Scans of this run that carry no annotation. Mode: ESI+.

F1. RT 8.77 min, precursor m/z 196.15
154.9662/1.000;161.0150/0.558;179.1140/0.428;178.1683/0.340;153.8549/0.177;137.0363/0.166;80.9851/0.155;96.0297/0.092;132.9810/0.090;151.9423/0.080;164.1143/0.069;84.0215/0.068;139.9447/0.066;111.1355/0.063;151.1365/0.061;105.0051/0.052;119.1522/0.051;134.9272/0.050;149.9867/0.044;91.0979/0.040;139.0878/0.035;88.9715/0.033;183.8341/0.030;122.1561/0.026;93.0830/0.022

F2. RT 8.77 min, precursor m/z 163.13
120.9256/1.000;121.8457/0.384;107.0416/0.150;139.9758/0.124;145.0844/0.107;89.0211/0.083;135.0127/0.083;142.1324/0.081;104.9438/0.073;139.0902/0.061;116.9904/0.035;104.0524/0.025;154.0362/0.020

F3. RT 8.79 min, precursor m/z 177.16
168.0001/1.000;149.1139/0.258;130.9111/0.063;169.0922/0.045;159.0713/0.033;115.0936/0.028

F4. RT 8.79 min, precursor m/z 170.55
88.8999/1.000;71.9130/0.194;152.1731/0.078;149.8604/0.073;158.8736/0.043;153.0028/0.041;110.1513/0.035;129.9115/0.034;129.0124/0.030;154.9517/0.026;111.0503/0.026

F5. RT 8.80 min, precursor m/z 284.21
267.1609/1.000;266.2309/0.439;243.0158/0.287;239.0605/0.186;242.1314/0.167;252.0493/0.134;225.9544/0.132;256.0217/0.105;140.9940/0.095;178.0873/0.093;248.1827/0.087;228.0937/0.073;147.1009/0.071;176.9932/0.062;224.1552/0.058;134.1516/0.049;166.1499/0.049;164.8592/0.041;136.9469/0.041;186.1087/0.041;144.0787/0.041;238.0399/0.036;86.1116/0.036;111.0278/0.033;188.1126/0.030;197.2033/0.028;202.2001/0.025;123.1425/0.022;149.0352/0.022

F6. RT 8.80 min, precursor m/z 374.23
356.1069/1.000;132.1291/0.328;328.0994/0.229;332.7336/0.229;284.8134/0.198;361.9165/0.190;338.1993/0.148;328.8967/0.141;335.6786/0.134;184.9802/0.129;300.1667/0.104;355.2399/0.102;331.7816/0.098;339.2359/0.084;310.8359/0.081;293.8709/0.068;356.7826/0.059;215.2033/0.056;214.0325/0.053;321.2876/0.040;330.8680/0.039;256.1305/0.035;313.3712/0.034;192.1985/0.030;154.0575/0.028;188.8070/0.027;312.2019/0.023

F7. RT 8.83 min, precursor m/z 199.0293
157.9152/1.000;82.8926/0.790;96.9405/0.783;107.0208/0.487;120.9858/0.428;80.9357/0.408;68.8874/0.364;92.9203/0.321;94.9685/0.283;99.9966/0.275;110.9406/0.255;78.9517/0.243;163.0528/0.192;134.9725/0.188;180.9526/0.178;114.1427/0.176;124.9707/0.175;72.0005/0.152;127.9935/0.149;180.1422/0.124;85.9889/0.112;98.0789/0.111;156.1085/0.108;109.0728/0.092;84.0461/0.089;95.9995/0.084;121.9915/0.084;142.1701/0.083;139.0975/0.080;123.1467/0.061;93.9269/0.058;157.0753/0.057;109.9811/0.054;84.9361/0.051;124.1024/0.050;178.1456/0.049

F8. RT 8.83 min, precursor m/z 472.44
455.2032/1.000;426.9957/0.834;354.9879/0.621;392.8103/0.447;454.4767/0.396;374.2463/0.214;419.2490/0.179;436.6647/0.174;375.1618/0.152;384.7392/0.147;343.6931/0.092;430.8625/0.088;383.2892/0.063;219.0428/0.046;360.2500/0.044;361.4167/0.035;409.0833/0.032;211.9167/0.028;451.7500/0.027

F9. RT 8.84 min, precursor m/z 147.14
138.1425/1.000;105.9500/0.738;135.0226/0.297;104.9592/0.236;129.9321/0.223;91.0349/0.205;102.9882/0.182;119.0337/0.150;95.0507/0.094;87.1092/0.090;128.8581/0.060;86.1132/0.055;88.1159/0.054;114.9167/0.023

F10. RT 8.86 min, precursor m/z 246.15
175.9621/1.000;228.0523/0.187;229.0350/0.066;205.0117/0.041

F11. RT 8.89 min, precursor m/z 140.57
119.9316/1.000;98.9693/0.146;121.9939/0.124;122.8656/0.076;113.0201/0.030;98.0113/0.025;96.0160/0.023;129.8350/0.020

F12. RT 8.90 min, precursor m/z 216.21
199.0246/1.000;197.9954/0.627;174.8046/0.552;171.1900/0.257;174.1872/0.104;173.0139/0.092;180.1653/0.076;68.9918/0.054;120.0308/0.039;112.0468/0.038;124.1094/0.035;116.0301/0.031;170.1285/0.029;181.1065/0.028;93.9442/0.028;163.0241/0.028;156.0498/0.024;147.9478/0.023;115.1174/0.021

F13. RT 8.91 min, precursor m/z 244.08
202.9473/1.000;199.2342/0.256;226.1686/0.142;227.0482/0.117;197.9509/0.046;130.0233/0.037;108.9149/0.026

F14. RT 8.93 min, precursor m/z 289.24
247.8250/1.000;271.1562/0.656;253.1807/0.477;144.9485/0.417;216.1404/0.410;156.1480/0.165;208.2500/0.161;230.2563/0.161;243.1839/0.159;158.8174/0.134;246.0966/0.129;220.8330/0.119;203.0621/0.109;172.8602/0.100;263.1727/0.085;253.9592/0.072;272.1997/0.069;189.8668/0.059;238.1137/0.054;261.1124/0.044;160.8831/0.042

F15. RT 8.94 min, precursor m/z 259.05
212.7771/1.000;217.9269/0.656;241.0784/0.169;242.1219/0.138;183.1364/0.093;173.1176/0.088;222.9726/0.082;227.0961/0.077;236.0076/0.072;214.0176/0.062;200.0726/0.046;165.0084/0.038;202.9731/0.032;172.0818/0.025;240.1315/0.024

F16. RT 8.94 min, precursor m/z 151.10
109.8882/1.000;88.8739/0.934;132.9615/0.610;106.9939/0.128;109.0430/0.044;105.0505/0.038;122.9436/0.035;134.0077/0.035;123.8612/0.033;93.0508/0.023;106.0284/0.021;73.0611/0.021

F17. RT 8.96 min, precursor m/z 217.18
199.1008/1.000;175.8441/0.820;127.0096/0.653;174.9635/0.629;172.9547/0.593;155.0534/0.499;170.9707/0.441;200.0172/0.395;99.0148/0.375;145.0025/0.339;157.9983/0.170;157.0785/0.152;186.9751/0.119;195.9866/0.108;72.9834/0.098;128.8922/0.074;84.9438/0.050;177.1188/0.049;129.8312/0.044;146.9429/0.030;149.0282/0.029;162.9645/0.022

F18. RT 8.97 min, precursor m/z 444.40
426.1491/1.000;427.1010/0.858;385.1830/0.608;391.7340/0.554;313.2117/0.471;243.2947/0.438;408.9052/0.392;353.2125/0.385;434.7007/0.326;383.0964/0.305;274.2288/0.299;349.2365/0.257;398.9759/0.188;234.1204/0.185;407.4026/0.177;381.9163/0.152;408.1724/0.152;302.0784/0.131;200.9611/0.113;322.9532/0.107;422.7271/0.098;304.9733/0.097;398.2044/0.093;435.3703/0.056;177.0833/0.043;397.4167/0.026;274.8333/0.025

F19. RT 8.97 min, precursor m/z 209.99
168.8567/1.000;193.0414/0.692;192.1497/0.504;194.1241/0.473;173.8558/0.418;168.1110/0.166;167.0589/0.136;181.1330/0.128;190.8657/0.119;150.9532/0.114;83.0185/0.107;135.9001/0.084;183.1619/0.078;126.1178/0.047;121.0770/0.044;195.1281/0.039;180.1230/0.038;98.0371/0.030;110.0576/0.028;139.1402/0.027;207.8784/0.027;153.9545/0.026;127.0345/0.021;147.0354/0.020

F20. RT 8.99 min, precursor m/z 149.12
72.8908/1.000;131.0769/0.696;116.8886/0.476;105.9742/0.265;128.1474/0.190;103.0253/0.188;120.8738/0.159;137.0948/0.145;104.0019/0.090;110.8997/0.068;113.0721/0.064;81.0262/0.051;104.9601/0.025;78.8711/0.024

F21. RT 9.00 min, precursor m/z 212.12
212.1231/1.000;195.1346/0.542;93.9210/0.406;118.9755/0.398;170.8476/0.191;194.0798/0.128;190.9939/0.031;170.1121/0.030;135.0842/0.023;153.0773/0.018;203.0851/0.013;195.9465/0.011

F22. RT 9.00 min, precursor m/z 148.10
126.9095/1.000;129.9055/0.890;135.8285/0.706;105.0388/0.331;85.9451/0.322;104.0755/0.229;106.1175/0.207;131.1089/0.191

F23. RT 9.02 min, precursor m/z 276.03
234.7800/1.000;258.2768/0.139;258.9991/0.136;235.2901/0.081;256.9348/0.067;192.8954/0.067;240.9666/0.053;193.9816/0.047;235.8513/0.044;244.1728/0.034;197.0633/0.032;143.0078/0.027;174.1953/0.027;167.1118/0.023;228.0790/0.020

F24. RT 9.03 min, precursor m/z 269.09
251.0691/1.000;260.0553/0.304;223.9432/0.292;227.9285/0.275;232.9577/0.215;252.1926/0.206;212.8282/0.205;216.9126/0.204;241.2188/0.154;226.9490/0.150;222.9102/0.126;167.1731/0.107;154.9916/0.103;209.2457/0.094;179.1142/0.091;110.9092/0.087;149.0887/0.086;195.2421/0.076;244.9250/0.075;123.0305/0.072;257.8664/0.055;240.0509/0.043;156.9224/0.038;225.0250/0.033;94.9430/0.032;214.9704/0.031;120.9538/0.026;199.0501/0.023

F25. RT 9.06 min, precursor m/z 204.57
187.0126/1.000;195.0680/0.847;163.1864/0.756;185.9789/0.321;179.9688/0.303;177.0444/0.210;145.9768/0.163;175.8990/0.105;188.1251/0.082;145.0078/0.075;68.9672/0.067;148.0178/0.061;132.9456/0.060;66.9385/0.058;181.0457/0.057;156.0425/0.053;189.1948/0.051;121.9680/0.051;148.9642/0.043;161.9167/0.035;163.8333/0.021;111.0833/0.020

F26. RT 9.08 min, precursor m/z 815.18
757.7289/1.000;603.1104/0.633;733.9274/0.281;779.5369/0.172;456.8952/0.144;617.5834/0.049

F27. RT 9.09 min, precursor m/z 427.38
268.9111/1.000;286.9345/0.174;128.9913/0.135;301.1163/0.080;251.1979/0.074;149.0614/0.073;410.2760/0.070;347.4074/0.048;315.3440/0.042;395.4532/0.037;231.0938/0.033;244.0365/0.030;261.0955/0.028;283.0781/0.028;390.8375/0.028;277.7910/0.027;141.1485/0.026;146.9902/0.024;299.3654/0.023

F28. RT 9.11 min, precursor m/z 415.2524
132.9960/1.000;176.9823/0.773;327.2482/0.491;221.0174/0.469;371.1573/0.342;309.0916/0.298;265.0073/0.295;397.1640/0.197;239.1137/0.115;369.1260/0.077;174.8715/0.058;130.9407/0.048;302.1665/0.041;283.1299/0.035;396.3687/0.034;301.3161/0.030;236.9087/0.027;406.8414/0.024

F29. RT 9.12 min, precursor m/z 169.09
122.9992/1.000;150.9608/0.714;110.9439/0.471;108.9753/0.249;126.9461/0.181;141.0528/0.051;127.8410/0.048

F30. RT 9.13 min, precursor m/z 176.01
154.9491/1.000;156.1935/0.607;158.0368/0.591;159.0740/0.559;129.8840/0.487;134.0164/0.174;147.9185/0.127;91.0524/0.126;85.9269/0.102;87.8638/0.088;139.8402/0.082;126.1575/0.079;133.0345/0.074;145.9592/0.060;75.1069/0.044;93.0271/0.043

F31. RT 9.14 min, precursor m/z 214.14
168.9942/1.000;172.9124/0.516;157.9605/0.419;196.1037/0.193;167.8426/0.134;197.0838/0.131;204.2600/0.123;193.0913/0.103;140.9553/0.091;120.0917/0.076;170.8938/0.068;115.9890/0.057;184.1492/0.044;129.9083/0.034;175.8743/0.032;156.1176/0.025;185.9610/0.024;89.0421/0.024;164.1954/0.022;110.0474/0.022

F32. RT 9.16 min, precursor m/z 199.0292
157.8741/1.000;96.9961/0.868;82.9129/0.826;120.9595/0.607;106.9318/0.520;68.8925/0.434;92.9710/0.409;94.9946/0.405;113.9161/0.369;110.9797/0.351;80.9595/0.340;99.9634/0.321;181.0476/0.319;125.0334/0.262;78.9024/0.253;128.1011/0.251;71.9267/0.152;70.9352/0.150;180.0002/0.121;139.0027/0.108;83.9016/0.106;85.9404/0.105;163.1053/0.104;98.0390/0.103;108.9968/0.103;81.9538/0.102;66.9949/0.098;156.1590/0.097;135.0128/0.093;109.9351/0.077;84.8694/0.068;122.9766/0.068;96.0208/0.062;112.0141/0.054;142.1817/0.053;122.0486/0.052

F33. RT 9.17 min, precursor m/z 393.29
148.9299/1.000;150.1242/0.621;375.2338/0.379;280.2183/0.310;361.6849/0.266;261.9285/0.219;237.9610/0.217;168.0556/0.184;376.3169/0.175;281.2756/0.133;347.1697/0.131;377.8312/0.121;168.9986/0.115;261.2778/0.079;279.1752/0.074;356.9392/0.059;262.8128/0.054;296.1705/0.050;345.9460/0.048;332.7946/0.041;322.2134/0.030;342.2025/0.028;358.0386/0.027

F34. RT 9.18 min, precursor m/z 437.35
392.0046/1.000;390.9860/0.102;419.3173/0.064;279.8832/0.055;428.3564/0.045;317.2831/0.035;372.7958/0.028;379.2101/0.023;205.0885/0.022

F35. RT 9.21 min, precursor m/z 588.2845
535.2592/1.000;552.7336/0.955;391.0839/0.451;553.3447/0.290;229.1793/0.257;544.3722/0.177;489.8134/0.165;426.3848/0.143;476.2661/0.107;498.6819/0.079;376.3307/0.062;482.2829/0.054;578.6989/0.052;362.2169/0.043;570.1964/0.037;247.0391/0.029;402.4512/0.023

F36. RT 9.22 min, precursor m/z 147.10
104.9431/1.000;125.9926/0.625;137.9140/0.612;134.8562/0.571;105.9580/0.477;118.9682/0.418;90.9131/0.269;129.8454/0.218;110.8890/0.191;124.0372/0.160;114.8734/0.143;56.9859/0.135;73.0032/0.124;54.9455/0.065;96.8596/0.063

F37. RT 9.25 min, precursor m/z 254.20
237.2257/1.000;236.0776/0.531;218.0074/0.421;241.9823/0.420;213.0340/0.338;110.0240/0.321;219.2057/0.283;208.9755/0.271;197.1848/0.162;212.0719/0.113;176.8767/0.100;86.9859/0.092;197.8770/0.084;169.1365/0.058;210.0315/0.054;231.0267/0.046;221.8869/0.044;134.0000/0.024

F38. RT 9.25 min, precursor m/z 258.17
213.1431/1.000;240.9393/0.803;240.1859/0.647;230.1205/0.585;217.0311/0.495;221.8511/0.256;160.0766/0.230;173.1739/0.145;185.0338/0.124;171.1958/0.122;106.9117/0.117;215.1773/0.106;145.0893/0.097;174.1987/0.091;108.9916/0.089;227.1654/0.074;196.2052/0.062;159.0288/0.053;88.0396/0.048;246.7828/0.032;236.0833/0.022;220.8333/0.022

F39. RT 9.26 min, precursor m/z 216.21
174.9207/1.000;198.0106/0.599;199.1544/0.517;186.1734/0.232;171.0625/0.159;207.0721/0.142;124.0199/0.064;138.0969/0.051;134.0715/0.049;153.9787/0.047;128.0091/0.045;83.0744/0.042;173.8747/0.030;179.9401/0.023;169.8372/0.021

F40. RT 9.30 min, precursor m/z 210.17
192.9897/1.000;168.0200/0.163;168.8831/0.139;192.2122/0.044;194.1518/0.035;154.0021/0.028;173.7880/0.027;164.1493/0.025;164.8351/0.024

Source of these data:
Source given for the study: sea water
Acquired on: TSQ Vantage (Thermo Scientific)
Sample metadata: setting: coastal bay, surface water; material: surface seawater; method: reverse phase LC, TSQ Vantage SRM, ESI
Study: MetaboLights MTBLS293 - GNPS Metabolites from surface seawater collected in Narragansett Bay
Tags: sea water
